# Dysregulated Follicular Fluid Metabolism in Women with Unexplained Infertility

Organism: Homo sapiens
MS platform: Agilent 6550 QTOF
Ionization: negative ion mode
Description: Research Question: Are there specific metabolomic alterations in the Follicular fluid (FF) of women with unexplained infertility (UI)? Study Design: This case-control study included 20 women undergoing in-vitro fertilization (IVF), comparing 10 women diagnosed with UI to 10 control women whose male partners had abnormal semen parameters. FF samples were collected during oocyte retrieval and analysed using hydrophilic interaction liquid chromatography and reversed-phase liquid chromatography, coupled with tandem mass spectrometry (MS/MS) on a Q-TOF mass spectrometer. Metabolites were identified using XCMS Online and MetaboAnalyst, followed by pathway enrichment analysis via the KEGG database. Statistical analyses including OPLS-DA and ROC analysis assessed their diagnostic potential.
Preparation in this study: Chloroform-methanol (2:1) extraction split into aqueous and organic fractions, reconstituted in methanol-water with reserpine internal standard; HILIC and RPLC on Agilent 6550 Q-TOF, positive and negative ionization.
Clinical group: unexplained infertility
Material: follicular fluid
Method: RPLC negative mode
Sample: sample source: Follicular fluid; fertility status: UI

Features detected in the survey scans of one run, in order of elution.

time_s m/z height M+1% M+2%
600 463.2198 2.9e3 - -
600 833.0131 2.7e3 - -
600 819.0161 2.6e3 - -
600 775.0096 2.6e3 - -
600 773.0095 2.6e3 - -
600 783.0195 2.6e3 - -
600 809.0169 2.5e3 - -
600 827.0134 2.4e3 - -
600 829.0167 2.4e3 - -
600 881.0157 2.3e3 - -
600 817.0159 2.2e3 - -
603 435.2062 4.3e3 - -
603 459.3434 4.0e3 - -
603 229.8781 3.7e3 - -
603 318.9884 3.2e3 - -
603 290.9829 3.1e3 - -
603 300.9921 2.9e3 - -
603 436.9984 2.8e3 - -
603 338.9942 2.8e3 - -
603 224.9930 2.7e3 - -
603 741.0154 2.7e3 - -
603 328.9905 2.7e3 - -
603 807.0147 2.6e3 - -
603 883.0132 2.5e3 - -
603 825.0113 2.5e3 - -
603 843.0177 2.5e3 - -
603 291.0008 2.4e3 - -
603 831.0095 2.4e3 - -
603 745.0045 2.4e3 - -
603 813.0120 2.4e3 - -
603 262.9916 2.3e3 - -
607 653.2931 5.2e3 - -
607 592.2944 3.9e3 - -
607 555.3748 3.2e3 - -
607 302.9844 2.9e3 - -
607 366.9907 2.8e3 - -
607 252.9874 2.8e3 - -
607 476.9995 2.8e3 - -
607 272.9918 2.7e3 - -
607 614.2641 2.7e3 - -
607 797.0109 2.6e3 - -
607 811.0132 2.5e3 - -
607 785.0127 2.4e3 - -
607 841.0175 2.3e3 - -
607 857.0110 2.3e3 - -
607 885.0168 2.3e3 - -
607 803.0105 2.3e3 - -
610 607.4466 4.9e3 - -
610 611.4775 4.2e3 - -
610 461.3550 4.2e3 - -
610 407.2907 4.0e3 - -
610 417.2352 3.9e3 - -
610 542.8396 3.4e3 - -
610 386.9912 2.8e3 - -
610 533.0010 2.8e3 - -
610 865.0165 2.7e3 - -
610 232.9813 2.7e3 - -
610 861.0135 2.4e3 - -
610 875.0107 2.4e3 - -
610 891.0172 2.4e3 - -
610 871.0158 2.3e3 - -
610 244.9810 2.3e3 - -
610 851.0141 2.3e3 - -
610 835.0110 2.2e3 - -
614 381.3318 5.2e3 - -
614 543.3977 4.9e3 - -
614 557.3896 4.8e3 - -
614 546.4045 4.7e3 - -
614 354.9916 3.2e3 - -
614 290.9897 3.0e3 - -
614 919.0145 2.4e3 - -
614 997.0225 2.3e3 - -
614 490.9960 2.3e3 - -
618 158.8434 3.6e3 - -
618 577.3698 3.1e3 - -
618 453.3870 3.0e3 - -
618 198.8047 2.9e3 - -
618 435.3781 2.6e3 - -
618 967.0142 2.2e3 - -
622 587.4255 3.7e3 - -
622 631.4582 3.3e3 - -
622 613.4377 3.0e3 - -
622 196.8077 2.6e3 - -
622 489.2669 2.4e3 - -
626 585.4227 3.1e3 - -
626 485.2797 2.8e3 - -
626 419.2507 2.6e3 - -
626 735.0129 1.8e3 - -
630 304.9861 3.8e3 - -
630 218.0274 3.5e3 - -
630 625.4965 3.4e3 - -
630 611.4362 3.2e3 - -
630 185.8717 3.2e3 - -
630 310.9903 2.7e3 - -
630 221.8473 2.6e3 - -
630 588.9920 2.3e3 - -
630 709.0114 2.3e3 - -
630 699.0082 1.9e3 - -
634 380.9936 3.3e3 - -
634 624.4092 3.3e3 - -
634 324.9886 3.0e3 - -
634 428.9946 2.8e3 - -
634 292.9808 2.7e3 - -
634 352.9896 2.7e3 - -
634 681.4640 2.7e3 - -
634 364.9915 2.6e3 - -
634 507.4343 2.4e3 - -
634 268.9923 2.4e3 - -
634 521.0003 2.4e3 - -
634 752.5214 2.3e3 - -
634 130.9898 2.2e3 - -
634 650.4328 2.2e3 - -
634 140.9926 2.1e3 - -
634 617.0028 2.1e3 - -
634 332.9934 2.0e3 - -
634 647.0060 2.0e3 - -
634 292.9971 2.0e3 - -
634 458.9987 1.9e3 - -
634 202.9913 1.9e3 - -
638 906.6040 4.5e3 - -
638 330.9914 3.2e3 - -
638 320.9919 2.2e3 - -
638 615.0034 2.0e3 - -
638 685.0104 1.9e3 - -
638 649.0060 1.9e3 - -
642 645.4788 5.1e3 - -
642 761.5295 4.6e3 - -
642 671.4906 3.9e3 - -
642 314.9823 2.3e3 - -
646 219.0231 3.4e3 - -
650 563.4955 5.2e3 - -
650 555.3779 4.6e3 - -
650 483.2826 2.4e3 - -
653 713.5464 3.4e3 - -
657 677.4975 3.3e3 - -
657 874.5495 1.8e3 - -
661 700.5198 4.7e3 53 53
661 654.5504 4.4e3 - -
661 495.3096 4.1e3 - -
661 692.5579 3.8e3 - -
661 627.4679 3.7e3 - -
661 651.4690 3.2e3 - -
661 715.5658 3.0e3 - -
661 757.5470 2.7e3 - -
661 479.3132 2.5e3 - -
661 876.4895 2.2e3 - -
664 705.5135 5.2e3 - -
664 700.5905 4.6e3 56 -
664 493.3304 4.5e3 - -
664 694.5720 3.8e3 - -
664 716.5840 3.7e3 52 -
664 703.5047 2.9e3 - -
664 507.3395 2.6e3 - -
664 866.5362 2.3e3 - -
668 631.4933 3.5e3 - -
668 876.5665 3.3e3 - -
668 658.5708 2.9e3 - -
668 690.4998 2.2e3 - -
673 807.4958 4.8e3 - -
673 786.5466 4.3e3 56 -
673 718.5291 3.5e3 - -
673 687.5995 2.8e3 - -
677 809.5176 3.8e3 - -
677 657.6190 3.4e3 - -
677 789.5485 2.5e3 - -
677 867.5358 1.8e3 - -
682 772.5700 3.0e3 - -
682 841.6033 2.5e3 - -
685 810.6973 5.1e3 - -
685 699.6658 4.3e3 - -
690 882.6055 4.7e3 59 -
690 743.5959 2.1e3 - -
698 884.6197 4.2e3 - -
698 894.6472 3.2e3 - -
698 567.3428 1.5e3 - -
702 771.6248 2.3e3 - -
702 863.6464 2.0e3 - -
707 922.6779 2.3e3 - -
712 861.6516 3.1e3 - -
716 153.8656 4.3e3 - -
716 912.6466 3.2e3 - -
716 915.6240 2.6e3 - -
716 258.9969 2.5e3 - -
716 291.0009 2.4e3 - -
716 925.6518 2.0e3 - -
716 773.0119 2.0e3 - -
716 118.0270 1.8e3 - -
719 207.0987 4.5e3 - -
719 409.3051 4.1e3 - -
719 350.9944 3.2e3 - -
719 336.9947 3.1e3 - -
719 216.0332 2.8e3 - -
719 272.9904 2.7e3 - -
719 410.9973 2.7e3 - -
719 601.0042 2.6e3 - -
719 597.0038 2.6e3 - -
719 155.8624 2.5e3 - -
719 306.0390 2.3e3 - -
719 232.9989 2.2e3 - -
719 909.0166 1.8e3 - -
722 130.0142 3.4e3 - -
722 299.0091 3.2e3 - -
722 346.9953 3.0e3 - -
722 229.0023 2.3e3 - -
722 305.0420 2.1e3 - -
722 206.9938 1.9e3 - -
722 540.8423 1.9e3 - -
722 919.0170 1.8e3 - -
725 298.9883 3.7e3 - -
725 131.0104 3.4e3 - -
725 204.0139 3.3e3 - -
725 268.9912 3.3e3 - -
725 212.9938 1.8e3 - -
725 200.9953 1.8e3 - -
725 925.0141 1.8e3 - -
725 921.0144 1.7e3 - -
726 159.0045 5.1e3 - -
726 278.9838 3.1e3 - -
726 270.9784 2.5e3 - -
726 238.9905 1.9e3 - -
726 911.0160 1.9e3 - -
726 923.0173 1.8e3 - -
729 174.9524 3.2e3 - -
729 158.0087 2.7e3 - -
729 194.9850 2.1e3 - -
729 915.0166 1.7e3 - -
733 318.9927 3.9e3 - -
733 909.6025 2.7e3 - -
733 198.9959 2.5e3 - -
733 889.0103 2.0e3 - -
733 947.0220 1.8e3 - -
733 905.0185 1.7e3 - -
736 603.0082 2.6e3 - -
736 188.9942 1.9e3 - -
736 565.3267 1.7e3 - -
736 881.0128 1.7e3 - -
739 960.7307 2.7e3 - -
743 986.7458 3.5e3 64 -
745 340.1503 3.1e3 - -
745 748.5554 2.5e3 - -
748 988.7607 4.4e3 57 -
748 906.5924 3.8e3 - -
748 965.5500 3.1e3 - -
748 855.5835 3.0e3 - -
748 528.2979 2.2e3 - -
749 249.1448 1.8e3 - -
754 509.3363 2.5e3 - -
754 508.8776 2.4e3 - -
754 580.3032 2.3e3 - -
758 367.2582 3.8e3 - -
758 193.0832 3.6e3 - -
758 229.0039 2.7e3 - -
758 581.5186 2.1e3 - -
762 423.3208 5.1e3 - -
762 352.9937 3.2e3 - -
762 963.5454 2.5e3 - -
762 927.0193 2.0e3 - -
767 282.9775 4.4e3 - -
767 542.8389 3.6e3 - -
767 184.8744 3.6e3 - -
767 544.8362 3.1e3 - -
767 311.1958 2.3e3 - -
767 913.0177 2.2e3 - -
773 348.9939 4.6e3 - -
773 232.9847 4.0e3 - -
773 557.3100 2.7e3 - -
773 540.8413 2.7e3 - -
773 225.8412 2.5e3 - -
773 207.8322 2.4e3 - -
773 576.8008 2.2e3 - -
773 578.7976 2.2e3 - -
783 262.9954 3.5e3 - -
783 627.5511 3.4e3 - -
783 875.0125 2.4e3 - -
783 895.0165 2.2e3 - -
793 480.9994 4.5e3 - -
793 232.9979 2.5e3 - -
793 186.8715 2.3e3 - -
797 590.2497 2.9e3 - -
797 602.5219 2.2e3 - -
803 282.9854 4.9e3 - -
803 278.9835 4.7e3 - -
803 279.0008 3.7e3 - -
803 198.9921 3.1e3 - -
803 273.0103 2.7e3 - -
803 223.0155 2.4e3 - -
807 272.9930 4.7e3 - -
807 262.9893 3.9e3 - -
813 635.0054 3.8e3 - -
813 141.8650 3.0e3 - -
817 267.0036 4.8e3 - -
817 270.9775 3.5e3 - -
823 790.5143 2.5e3 - -
823 929.0183 2.2e3 - -
823 856.6509 2.1e3 - -
827 244.9885 4.2e3 - -
827 288.9973 3.7e3 - -
827 478.9989 3.6e3 - -
827 263.0062 2.8e3 - -
827 271.8297 2.4e3 - -
827 528.2995 2.4e3 - -
837 851.5535 4.0e3 - -
837 574.4902 2.9e3 - -
843 735.5119 2.3e3 - -
846 230.9887 5.0e3 - -
846 203.7949 2.5e3 - -
846 167.0152 2.2e3 - -
852 238.9915 3.0e3 - -
852 745.5424 2.6e3 - -
852 949.0198 2.3e3 - -
852 957.0163 2.2e3 - -
856 206.9850 3.5e3 - -
856 912.4490 2.8e3 - -
861 895.0164 2.4e3 - -
861 814.5057 2.3e3 - -
871 290.9906 4.8e3 - -
871 851.4850 4.1e3 - -
871 936.4571 2.9e3 - -
875 891.0159 2.7e3 - -
875 927.0152 2.6e3 - -
875 919.0178 2.4e3 - -
880 230.9994 4.7e3 - -
880 770.5522 3.4e3 - -
880 877.4899 2.9e3 - -
880 875.4821 2.5e3 - -
885 250.9935 3.1e3 - -
885 206.9943 3.0e3 - -
885 877.0142 2.7e3 - -
885 555.2976 2.5e3 - -
885 154.9240 2.5e3 - -
885 223.0156 2.3e3 - -
885 872.5676 2.3e3 - -
890 880.5147 4.5e3 - -
890 868.5493 4.2e3 - -
890 901.0139 2.6e3 - -
890 923.0157 2.4e3 - -
894 904.5138 3.2e3 - -
899 426.9952 4.7e3 - -
899 208.9815 3.2e3 - -
899 800.5284 2.8e3 - -
899 861.5317 2.7e3 - -
899 913.0146 2.4e3 - -
903 320.9915 4.7e3 - -
903 853.4857 4.0e3 - -
903 218.9999 3.3e3 - -
903 934.4410 2.7e3 - -
903 947.0172 2.4e3 - -
903 602.5208 2.3e3 - -
903 150.8851 2.1e3 - -
908 870.5570 4.2e3 - -
908 621.0046 4.1e3 - -
908 744.5430 3.9e3 - -
908 902.5041 3.5e3 - -
908 241.0044 3.5e3 - -
912 256.9904 4.0e3 - -
912 232.9977 3.7e3 - -
912 878.5771 2.9e3 - -
912 908.4376 2.9e3 - -
912 778.5426 2.7e3 - -
917 806.5613 3.1e3 - -
917 250.9905 3.1e3 - -
921 910.4400 3.6e3 - -
921 899.0165 2.6e3 - -
926 874.4788 4.8e3 - -
926 933.0143 2.5e3 - -
930 488.9976 4.7e3 - -
930 768.5325 4.3e3 - -
930 925.0164 2.4e3 - -
935 256.9823 4.3e3 - -
935 194.9850 4.1e3 - -
939 321.0082 3.7e3 - -
945 168.8295 4.8e3 - -
949 191.0140 5.0e3 - -
949 905.0157 2.5e3 - -
949 927.0173 2.3e3 - -
959 417.0650 3.3e3 - -
959 232.9979 3.2e3 - -
959 906.5648 2.7e3 - -
959 602.5216 2.4e3 - -
959 957.0140 2.2e3 - -
964 332.9887 5.1e3 - -
964 167.0156 2.6e3 - -
968 527.0004 4.6e3 - -
968 665.0077 4.2e3 - -
968 906.5806 2.7e3 - -
968 941.0174 2.5e3 - -
968 154.9232 2.4e3 - -
974 128.8887 5.1e3 - -
974 590.2498 2.5e3 - -
979 929.0167 2.3e3 - -
984 170.8286 3.7e3 - -
984 150.8851 3.0e3 - -
989 233.8591 3.6e3 - -
989 851.6433 3.3e3 - -
989 271.8299 3.2e3 - -
994 822.6174 4.2e3 70 -
994 584.2514 4.0e3 - -
994 188.9947 3.4e3 - -
994 833.6132 3.1e3 - -
999 206.9850 4.9e3 - -
